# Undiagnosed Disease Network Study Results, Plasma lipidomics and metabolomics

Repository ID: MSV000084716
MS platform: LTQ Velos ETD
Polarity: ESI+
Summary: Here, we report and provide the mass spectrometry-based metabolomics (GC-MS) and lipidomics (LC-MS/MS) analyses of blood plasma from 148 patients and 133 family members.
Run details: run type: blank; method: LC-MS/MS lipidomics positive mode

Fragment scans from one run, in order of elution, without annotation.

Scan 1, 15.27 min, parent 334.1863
m/z;abundance
97.1153;56
99.1003;32
101.0852;56
109.0673;31
113.0775;57
115.0938;30
123.0762;18
125.1422;16
127.1686;28
149.0973;33
155.1682;21
157.1255;28
165.0961;14
167.0150;33
169.1373;45
180.1664;13
196.2168;13
204.1575;13
215.1054;47
252.8843;17
259.2432;10
274.2018;34
276.2890;34
288.2521;10
299.1411;42
306.3084;9
316.2711;100
317.1646;100

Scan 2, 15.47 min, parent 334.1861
m/z;abundance
85.0707;6
99.1220;18
115.1556;25
123.1336;14
125.1164;8
131.1260;12
141.1765;9
149.0589;11
157.1669;18
167.1514;14
171.0643;31
173.0656;5
187.0847;6
202.0540;5
203.2137;6
204.2367;10
215.1866;15
251.9090;7
257.2287;6
271.2214;5
274.1864;27
274.9938;7
288.0980;9
293.2452;5
299.1672;18
306.2781;12
316.2092;83
317.1856;100

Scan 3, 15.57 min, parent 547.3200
m/z;abundance
123.0712;5
229.0895;6
265.2423;6
286.1546;5
345.2337;10
347.1421;5
357.2700;5
359.1265;6
361.2356;9
405.2686;5
417.3376;27
419.1286;6
443.3413;7
445.4087;5
447.2594;7
459.3336;13
469.4080;5
471.5076;7
487.2220;23
489.3637;20
501.5885;7
503.4479;9
511.2997;14
512.3520;16
528.5580;16
529.4608;100
530.4091;58
538.7549;6

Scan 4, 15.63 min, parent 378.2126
m/z;abundance
85.1183;9
97.1207;40
99.0916;61
101.0974;23
109.0486;11
113.1498;40
123.1213;34
131.0834;7
139.1604;18
141.0502;21
155.1269;10
157.0958;39
159.0909;7
171.1955;15
191.1989;7
193.1850;7
207.9921;8
231.0200;23
248.0871;44
290.2877;11
301.2232;9
318.3971;14
319.2750;8
336.1997;15
342.1960;21
343.3207;20
360.2299;100
361.2561;76

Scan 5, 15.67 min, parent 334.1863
m/z;abundance
99.1035;18
113.0623;20
123.1506;14
127.0787;8
131.1317;8
137.1586;10
138.9544;7
141.0680;7
145.1392;7
155.0919;9
157.0554;17
167.1136;16
169.1783;33
171.1045;36
187.1192;10
203.1685;6
215.2696;16
243.0130;9
245.0489;7
246.2141;10
257.2160;6
267.1642;6
270.2150;7
274.2703;23
288.3013;7
299.3058;25
316.2026;72
317.2660;100

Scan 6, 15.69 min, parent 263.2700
m/z;abundance
132.1419;100
146.1793;3
203.1134;2
245.1833;20

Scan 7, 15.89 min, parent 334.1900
m/z;abundance
97.1134;24
99.1355;18
101.0591;37
109.1164;28
111.1045;15
113.0935;24
115.1111;24
123.1523;19
131.0735;8
141.1295;12
149.0912;17
153.1685;9
155.1462;16
157.1612;13
164.2049;9
167.1264;10
169.1879;20
171.1028;18
204.2515;9
215.2260;24
274.2345;17
276.1830;9
281.1852;10
288.1682;7
298.3364;9
299.1711;18
316.2228;70
317.1274;100

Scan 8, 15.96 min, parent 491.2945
m/z;abundance
111.1012;5
113.0598;4
123.0727;6
131.0251;3
141.1514;7
157.0490;10
248.0713;4
304.1634;3
319.2646;5
361.1607;4
362.2218;15
404.3230;4
406.9826;6
415.3077;3
418.2524;5
432.2654;15
433.2462;3
434.3039;4
446.2274;7
447.3838;100
455.3159;4
456.3988;5
457.3237;16
473.3043;12
474.3963;52
475.2718;31
483.2879;7
484.1000;5

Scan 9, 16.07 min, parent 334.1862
m/z;abundance
97.1291;34
109.0954;14
111.0693;11
113.1353;19
123.1513;8
127.1061;9
140.8694;13
149.1293;24
153.1234;6
157.1318;13
167.0875;13
169.1357;22
171.1557;23
189.1595;9
203.2441;7
215.1610;27
246.2140;7
271.1116;15
274.1654;26
283.3120;5
288.2650;10
292.3296;8
298.2394;8
299.2076;13
306.3419;11
316.2248;81
317.1125;100
317.9987;5

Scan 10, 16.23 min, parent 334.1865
m/z;abundance
85.0244;8
95.1278;8
97.0874;30
99.1071;19
111.1094;15
113.1191;20
115.0949;32
127.0884;11
131.1290;16
141.1704;17
148.9742;9
156.9693;17
167.1755;11
169.1726;27
171.0570;28
187.2308;10
190.2428;8
204.1202;12
215.1472;19
222.1846;11
229.1210;10
274.1919;29
276.1620;13
283.2075;9
299.2203;14
306.3417;9
316.2186;76
317.1749;100

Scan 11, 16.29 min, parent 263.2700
m/z;abundance
132.1523;100
146.1646;3
217.2055;2
245.1815;17

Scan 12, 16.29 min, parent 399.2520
m/z;abundance
98.9840;9
101.0597;2
101.0960;14
111.0442;3
123.0419;6
124.9998;5
143.0105;19
181.0841;3
183.0627;3
195.0992;2
199.0732;100
209.0791;2
213.0553;8
243.0992;4
267.1201;6
299.1624;22
311.1465;3
353.3209;4
381.3150;8

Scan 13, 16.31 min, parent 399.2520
m/z;abundance
199.0958;15
255.1709;3
299.1843;100
353.2732;2
381.3163;9

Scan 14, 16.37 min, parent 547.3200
m/z;abundance
139.0907;4
261.3051;5
267.1545;5
305.2293;4
345.1386;7
347.2484;7
359.2309;5
373.2103;6
415.3231;5
417.1276;35
443.4844;5
447.2775;5
453.1556;5
459.4563;12
471.3407;7
473.2832;6
475.3401;6
487.2906;23
489.2529;14
501.2503;7
503.1664;10
511.3337;12
512.2996;17
528.4838;20
529.4332;100
530.4714;42
538.3182;6
539.1744;9

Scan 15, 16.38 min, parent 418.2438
m/z;abundance
71.0971;5
99.0919;5
113.1197;6
149.1589;11
207.2556;5
251.1831;5
261.1856;9
275.0891;78
288.1056;5
289.3387;7
290.9850;5
293.1749;28
307.3810;5
319.2928;6
331.2976;12
345.3232;6
357.4101;6
359.1986;24
361.1792;13
363.1918;23
373.1782;14
375.2464;8
377.2544;6
383.4120;13
391.3098;5
401.2764;100
402.2653;37
410.7773;5

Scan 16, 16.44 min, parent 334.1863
m/z;abundance
95.1155;6
97.0918;26
99.1292;22
101.1245;43
109.0603;18
111.1496;9
113.1238;22
115.1219;31
123.1344;25
141.1580;6
149.0670;17
151.1849;7
157.0546;40
167.0912;8
169.1196;23
215.0749;16
229.1869;6
246.2670;6
249.1770;13
270.2159;6
274.2516;26
288.0826;6
289.1709;6
290.3135;6
292.2188;8
299.1815;30
316.2278;86
317.2443;100

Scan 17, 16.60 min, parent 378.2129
m/z;abundance
91.0733;6
99.1062;48
101.0963;29
109.1203;12
113.1405;39
115.1277;34
121.1332;7
123.1481;31
127.1373;7
129.0999;6
139.0058;7
141.1592;26
154.8962;12
157.0839;34
171.1574;11
231.2172;9
248.2032;24
311.2908;10
318.1463;45
319.3159;12
320.1970;6
332.3133;6
333.3124;7
334.2935;11
343.1025;13
350.7981;8
360.2127;86
361.2047;100

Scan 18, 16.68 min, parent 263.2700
m/z;abundance
132.1301;100
146.1656;3
217.2512;2
245.1958;17

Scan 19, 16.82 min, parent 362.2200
m/z;abundance
97.0858;17
109.1171;4
111.0397;8
113.1226;14
115.0910;9
123.0796;8
125.1215;3
132.1473;3
137.1354;4
141.0567;4
157.1749;11
163.1416;3
178.2072;3
181.2356;4
185.1583;3
232.2080;4
243.1783;4
285.2961;3
302.1815;5
304.1857;3
309.1758;3
317.2539;4
320.2963;4
326.2110;7
327.2079;12
343.3504;3
344.3132;37
345.1745;100

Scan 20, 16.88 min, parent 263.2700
m/z;abundance
132.1388;100
146.1561;3
217.2083;2
245.1801;17

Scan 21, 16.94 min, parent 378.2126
m/z;abundance
85.0691;14
97.0893;52
99.1088;70
113.1103;40
115.0859;70
121.1563;9
123.1253;32
141.0535;50
142.0827;9
154.9467;22
157.1041;31
191.1735;10
219.1576;9
231.0334;12
234.1365;11
237.2156;9
248.1495;51
264.2094;12
290.2510;19
302.2490;12
311.3278;17
315.2827;17
318.2570;31
332.3710;14
343.2009;22
359.3662;16
360.3288;96
361.2919;100

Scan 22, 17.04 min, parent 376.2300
m/z;abundance
97.1187;10
99.0457;39
101.0640;6
113.1228;6
115.0999;5
123.1026;5
125.0773;4
127.1002;5
139.1393;4
141.0839;6
157.0639;47
169.0358;9
171.1570;4
185.2007;5
199.1810;4
246.2151;4
289.1069;4
299.2195;8
301.1528;6
316.2028;20
317.1092;4
319.2170;4
325.1921;7
341.1857;41
348.2245;6
357.6893;8
358.4224;37
359.2156;100

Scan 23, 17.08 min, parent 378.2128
m/z;abundance
95.1068;11
99.0373;71
101.1296;24
111.1446;26
113.1006;43
115.0259;51
131.0658;16
137.0952;17
141.1203;23
142.1304;13
151.1106;10
155.0394;24
157.1484;45
195.0642;9
211.1119;9
227.1776;8
231.1971;10
248.1283;54
290.2021;11
318.1472;20
322.2441;11
325.1046;8
327.3941;9
332.2678;20
343.3753;18
359.3218;13
360.2592;100
361.2625;89

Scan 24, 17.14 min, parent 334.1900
m/z;abundance
99.1262;18
101.0056;41
111.1252;17
113.1013;30
115.0881;32
123.0618;9
125.1091;10
127.1312;12
131.1403;9
149.0891;14
155.1200;17
157.0724;19
167.0976;15
169.1890;14
171.0453;19
177.2088;7
187.1317;9
204.1761;11
215.0524;39
228.9779;10
257.2374;17
274.2466;20
276.3040;9
292.1555;8
299.2332;23
306.3233;7
316.1733;100
317.1283;99

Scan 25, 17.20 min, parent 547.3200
m/z;abundance
227.0041;5
289.0761;12
309.2412;6
319.1218;6
333.3221;5
343.2629;5
359.3322;6
361.2034;14
379.2889;19
415.1805;5
416.3408;5
417.2498;34
433.3674;5
447.3242;7
459.2866;14
471.4537;7
473.4200;10
487.2197;38
489.3572;29
501.4803;12
503.2616;14
511.4224;12
512.4226;11
515.2808;6
528.8069;29
529.5435;100
530.4086;62
538.7602;12

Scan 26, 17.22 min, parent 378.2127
m/z;abundance
97.0790;44
99.1137;65
101.0742;25
109.1321;9
111.1472;15
112.9846;37
115.0437;48
121.1624;13
123.1331;24
131.0748;10
141.0901;31
142.1227;9
155.1246;8
157.0235;39
157.9305;8
159.1736;9
171.1896;11
192.2487;9
195.1978;8
248.1177;37
301.2096;9
318.2645;21
328.3010;10
332.2899;14
336.3225;9
343.0985;18
360.2013;100
361.1596;99

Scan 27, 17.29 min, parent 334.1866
m/z;abundance
95.1234;11
97.0619;27
99.1358;11
111.1111;10
113.1476;19
125.0987;7
127.1421;13
141.1470;9
149.1392;14
155.1757;9
157.1416;14
167.0484;18
169.1645;24
171.2095;25
185.1438;9
204.2099;6
215.1211;17
246.2276;8
257.1385;7
274.2464;10
276.2161;12
290.2053;7
298.2793;9
299.2750;16
306.1663;11
316.2185;69
317.2042;100
325.2856;5

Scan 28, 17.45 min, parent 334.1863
m/z;abundance
97.0338;25
99.0250;16
101.1078;33
109.1107;12
113.0484;17
115.0948;29
123.1509;12
125.0545;10
127.0897;7
139.1198;9
141.0826;9
149.0294;19
157.0357;11
167.2045;21
169.1831;16
171.1566;24
187.0970;8
204.0886;16
215.1788;15
243.1403;8
274.2401;18
276.2298;11
290.1707;9
292.2731;11
299.1776;13
306.3522;8
316.1716;85
317.1761;100

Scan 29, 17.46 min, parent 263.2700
m/z;abundance
132.1218;100
146.1766;3
217.1605;2
245.1843;18

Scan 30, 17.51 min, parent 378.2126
m/z;abundance
95.0719;10
96.9941;41
99.0503;61
109.1320;11
111.0571;19
113.0679;33
115.1137;39
121.1407;8
124.1381;8
137.1526;10
142.1349;18
153.0884;7
157.0908;42
159.1724;8
171.2120;14
177.1322;7
179.2221;8
231.2225;12
248.2866;37
287.1199;11
290.2772;12
318.2583;20
320.2647;8
332.3727;7
343.2904;12
360.2746;100
361.2827;80
369.3305;12

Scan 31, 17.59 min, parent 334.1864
m/z;abundance
97.0552;28
101.1011;25
109.0932;13
111.0196;16
113.1018;17
115.0943;14
123.1148;10
125.1323;5
127.1456;6
141.0834;6
149.0211;16
157.1049;6
167.1681;13
169.1057;16
171.1216;21
204.1753;9
206.1786;7
215.1195;7
243.1375;8
257.1270;7
267.2093;8
271.1583;7
274.2659;21
298.1221;8
299.2070;12
306.1821;5
316.1728;53
317.1553;100

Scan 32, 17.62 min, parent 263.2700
m/z;abundance
132.1025;100
146.1438;3
203.1489;2
217.1406;2
245.1973;16

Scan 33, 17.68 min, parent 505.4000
m/z;abundance
123.1647;7
300.3105;7
318.8896;7
323.3305;5
333.2575;5
346.0372;5
373.1173;5
375.4340;8
377.3090;6
389.4435;5
391.2757;9
405.4068;11
417.4012;15
419.8482;7
429.3727;7
431.4939;7
443.5143;8
445.3651;47
446.3295;7
447.3195;16
461.4050;10
463.4303;5
469.4545;17
470.3945;13
471.3026;7
487.3467;100
488.2812;47
496.9756;23

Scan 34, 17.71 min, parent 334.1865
m/z;abundance
99.1353;18
109.1189;12
111.0140;11
113.1402;25
115.1240;25
123.0714;12
127.1245;8
141.0974;8
149.1451;11
155.1566;7
157.1602;26
164.1955;7
167.0510;9
169.2098;26
171.0269;27
187.1097;9
203.1070;9
204.2316;11
215.1962;20
256.2865;9
257.2462;12
260.0282;8
271.3133;7
274.1303;11
276.0530;10
299.2887;7
316.3039;66
317.2085;100

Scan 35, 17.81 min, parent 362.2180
m/z;abundance
95.1214;5
99.0782;18
101.0538;9
109.1067;6
113.0545;15
115.1470;12
123.0117;8
139.1068;4
141.0982;5
143.0281;5
157.1257;12
171.1229;5
181.1637;5
215.1098;4
232.2030;7
274.8053;4
285.0797;6
295.2899;4
299.1444;5
302.2510;8
303.2189;4
317.3080;4
318.1671;6
320.3916;4
327.2463;14
343.2518;7
344.3138;40
345.1839;100

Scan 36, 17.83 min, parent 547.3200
m/z;abundance
237.1829;5
255.1771;4
289.1425;5
319.2423;4
357.2153;5
361.2813;10
379.3034;8
417.2607;20
429.3594;4
433.3858;8
443.2689;6
447.2046;5
459.4028;11
471.4348;7
473.3180;7
485.5443;6
487.2019;19
487.9831;7
489.3412;19
501.5000;8
503.3212;9
511.3404;9
512.3826;16
528.7246;16
529.5179;100
530.3763;41
538.3289;5
539.0463;8

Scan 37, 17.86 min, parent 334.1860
m/z;abundance
97.0526;30
99.0336;17
101.0736;29
109.1107;20
111.0718;16
113.0713;28
114.9998;26
123.1015;11
125.0748;8
127.1147;6
139.0609;7
149.0098;13
151.1879;6
155.1925;16
157.1269;24
167.1061;14
171.0615;25
183.1704;8
204.2353;14
215.2067;14
243.1484;6
246.1195;7
266.8383;7
269.0549;6
274.2819;11
299.2706;13
316.2101;100
317.2309;93

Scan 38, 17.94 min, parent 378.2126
m/z;abundance
98.9476;70
109.1388;15
111.1290;44
113.1364;38
115.0903;35
129.1396;8
137.1298;9
141.1743;15
142.1674;8
149.1918;8
151.1792;13
152.9407;9
155.1599;9
157.0081;33
159.1186;11
171.1390;8
195.2117;7
205.1180;7
220.2237;10
248.2113;30
290.2290;11
295.3460;7
311.3519;13
318.1707;26
334.2391;7
343.1897;10
360.3195;100
361.2645;73

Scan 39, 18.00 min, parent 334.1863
m/z;abundance
99.1154;15
101.1041;30
109.1179;12
111.1176;14
113.0624;17
115.0847;24
123.1620;14
125.0680;10
139.1162;13
141.1754;13
149.1544;22
154.9965;7
157.1453;26
159.1615;8
167.0514;20
169.1908;29
171.1890;38
204.1410;11
215.0961;25
220.1888;11
249.0667;8
257.2466;13
274.3261;7
298.3154;18
299.1861;21
306.3200;13
316.1537;76
317.1850;100

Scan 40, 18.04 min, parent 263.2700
m/z;abundance
132.1169;100
245.1541;15

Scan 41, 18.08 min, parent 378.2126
m/z;abundance
95.0819;14
97.0513;58
99.0957;79
110.9200;33
113.1380;40
115.1243;62
123.1052;22
137.1470;14
141.1500;36
151.1946;11
155.1138;10
157.1320;46
195.2100;10
215.1954;8
248.1136;43
250.0606;13
264.3243;8
290.2869;12
297.0130;8
301.1916;11
318.2736;30
327.2915;10
332.2703;14
342.3561;26
343.2137;34
349.9846;16
360.3578;100
361.2139;90

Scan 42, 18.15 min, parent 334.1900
m/z;abundance
85.0671;5
97.0952;16
101.0829;38
113.0852;17
115.0766;25
127.1318;9
131.1570;8
139.1292;7
141.1837;9
149.0797;17
155.1352;5
157.1688;14
165.1218;6
167.1315;24
169.1487;26
171.1035;16
183.0676;6
203.2360;5
215.1357;22
218.2272;5
257.2364;10
259.1423;6
271.1107;11
274.1931;8
292.1675;6
298.9083;25
316.1486;42
317.1504;100

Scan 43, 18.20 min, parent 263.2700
m/z;abundance
132.0920;100
245.1890;17

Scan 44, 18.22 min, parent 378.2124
m/z;abundance
97.1047;26
99.1356;45
113.0997;33
115.1276;43
121.0497;6
123.0930;25
131.1724;9
137.1149;17
141.1071;19
152.1272;7
157.1550;56
195.2144;22
199.1368;9
231.0153;6
248.2476;40
290.1785;20
301.1303;9
304.2482;8
311.2622;8
318.2832;22
320.2171;12
327.2336;8
334.1927;10
335.3066;8
342.2855;15
343.2456;27
360.2971;100
361.2904;96

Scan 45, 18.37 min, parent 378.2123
m/z;abundance
85.0769;13
95.0790;10
97.1181;28
99.1195;35
101.0496;24
111.0801;18
113.0936;32
123.0006;21
126.9898;9
137.1019;11
141.1146;27
142.0573;10
151.0475;7
155.1136;8
157.0686;32
220.1678;7
246.1255;7
248.0650;37
311.3769;7
316.2588;8
318.2019;24
320.2738;15
332.2820;7
342.1529;15
343.0915;11
360.3239;100
361.2502;86
369.4114;7

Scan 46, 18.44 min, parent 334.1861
m/z;abundance
97.1357;29
99.1227;10
111.1380;7
113.1306;18
115.1162;17
123.1363;11
149.1596;15
157.1509;8
167.0749;16
169.1678;22
171.1186;26
187.0568;6
204.1793;8
215.2039;10
225.2316;7
241.1429;5
243.2350;5
271.1986;8
274.3327;22
276.0384;6
277.2297;5
288.2800;5
290.2135;11
292.3168;5
299.2026;5
306.3717;6
316.2272;57
317.1271;100

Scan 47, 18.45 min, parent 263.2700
m/z;abundance
132.1424;100
146.1426;3
245.1866;16

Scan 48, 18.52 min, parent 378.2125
m/z;abundance
85.0851;10
97.0565;52
99.0003;50
101.1384;19
109.1148;13
113.0703;27
131.1022;8
139.1349;8
141.0963;40
142.0959;7
151.1472;8
157.1426;36
171.1599;16
195.2067;11
248.1359;32
290.2866;16
311.2619;10
318.2836;42
320.2296;9
327.2804;11
332.2822;16
334.0053;17
336.1502;8
342.2920;19
343.2485;18
359.2927;8
360.2458;100
361.1617;97

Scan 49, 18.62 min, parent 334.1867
m/z;abundance
97.1241;21
99.0537;17
111.1107;8
113.0973;11
115.1221;24
123.1497;12
131.1283;11
141.1105;6
149.1810;15
150.0823;6
157.1983;16
167.1743;10
171.1680;28
204.1307;11
215.1489;23
220.0682;6
238.8789;6
243.2695;9
257.1741;8
274.2729;22
275.8588;12
288.2033;16
289.2852;6
298.1756;9
299.2110;22
306.0880;8
316.2702;100
317.1627;98

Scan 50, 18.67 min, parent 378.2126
m/z;abundance
93.1111;10
95.1238;18
99.0949;55
109.1496;5
113.1517;22
115.1439;43
123.0567;24
124.0987;7
125.1464;4
129.1417;5
139.1241;7
141.0274;20
157.0652;21
167.1823;10
185.1962;7
191.1254;5
193.0894;4
248.2008;25
262.2031;6
300.3421;4
318.2829;27
320.2920;14
334.1848;5
336.2877;8
342.2201;7
343.1913;11
360.3538;99
361.2742;100

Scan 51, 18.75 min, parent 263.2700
m/z;abundance
132.1295;100
146.1575;3
245.1861;15
